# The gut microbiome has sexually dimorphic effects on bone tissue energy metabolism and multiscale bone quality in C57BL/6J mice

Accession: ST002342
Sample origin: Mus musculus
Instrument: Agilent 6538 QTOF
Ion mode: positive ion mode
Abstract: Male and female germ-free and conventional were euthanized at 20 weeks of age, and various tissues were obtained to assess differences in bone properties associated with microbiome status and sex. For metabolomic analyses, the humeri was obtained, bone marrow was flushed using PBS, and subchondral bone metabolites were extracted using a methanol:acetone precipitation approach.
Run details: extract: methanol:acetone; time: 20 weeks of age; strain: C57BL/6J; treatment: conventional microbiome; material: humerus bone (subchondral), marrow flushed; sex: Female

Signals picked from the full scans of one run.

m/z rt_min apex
201.928 4.41 1.7e4
167.152 4.41 1.6e4
274.870 4.41 8.8e3
446.879 4.41 8.5e3
122.923 4.44 3.1e4
462.855 4.44 8.0e3
106.108 4.44 7.2e3
660.380 4.46 1.4e4
104.204 4.48 2.8e4
104.211 4.48 2.6e4
104.236 4.48 1.8e4
668.367 4.48 1.7e4
104.246 4.48 1.6e4
104.282 4.48 1.4e4
106.112 4.48 9.1e3
132.075 4.50 4.5e4
192.010 4.50 2.3e4
176.062 4.50 1.5e4
132.099 4.50 1.4e4
139.121 4.50 1.4e4
192.034 4.50 1.3e4
176.039 4.50 1.3e4
104.268 4.50 1.2e4
104.310 4.50 1.0e4
232.149 4.50 8.9e3
192.121 4.50 8.3e3
332.198 4.53 4.1e4
176.159 4.53 9.2e3
226.037 4.53 7.4e3
692.369 4.55 1.2e4
100.109 4.57 7.6e4
112.895 4.57 4.1e4
114.891 4.57 2.2e4
684.376 4.57 1.2e4
676.393 4.59 7.9e3
761.388 4.62 3.7e4
453.164 4.62 1.1e4
384.196 4.64 5.6e4
745.408 4.64 3.8e4
392.186 4.64 2.5e4
453.157 4.64 1.0e4
682.394 4.66 1.4e4
387.277 4.69 1.9e4
170.028 4.69 1.7e4
132.099 4.69 1.6e4
674.405 4.69 1.2e4
136.045 4.69 1.2e4
154.056 4.69 1.1e4
120.078 4.71 7.7e4
136.074 4.71 1.9e4
103.053 4.71 1.2e4
123.042 4.71 9.7e3
706.395 4.71 7.2e3
376.187 4.73 4.9e4
776.548 4.73 3.1e4
798.527 4.73 1.0e4
796.513 4.73 7.2e3
365.293 4.75 1.0e5
748.516 4.75 5.7e4
752.547 4.75 5.3e4
172.130 4.75 5.2e4
192.155 4.75 2.2e4
774.534 4.75 2.0e4
174.143 4.75 1.9e4
770.503 4.75 1.5e4
347.287 4.75 1.4e4
137.106 4.75 1.3e4
698.404 4.75 1.1e4
724.516 4.78 6.9e4
746.501 4.78 2.0e4
485.351 4.78 1.6e4
778.565 4.78 1.4e4
772.512 4.78 9.3e3
747.499 4.78 9.2e3
780.575 4.78 8.5e3
768.487 4.78 7.8e3
123.135 4.78 7.4e3
792.543 4.80 1.4e5
790.527 4.80 4.1e4
814.527 4.80 3.8e4
836.509 4.80 1.5e4
830.495 4.80 9.0e3
124.086 4.82 1.8e6
138.101 4.82 1.3e5
768.544 4.82 1.1e5
764.510 4.82 5.6e4
750.535 4.82 3.1e4
766.531 4.82 2.7e4
152.115 4.82 1.7e4
786.494 4.82 1.6e4
796.572 4.82 1.5e4
166.128 4.82 1.1e4
740.517 4.84 3.0e4
754.561 4.84 2.1e4
728.547 4.84 1.8e4
812.513 4.84 1.7e4
788.505 4.84 1.2e4
762.492 4.84 1.1e4
696.420 4.84 1.0e4
406.214 4.87 4.8e4
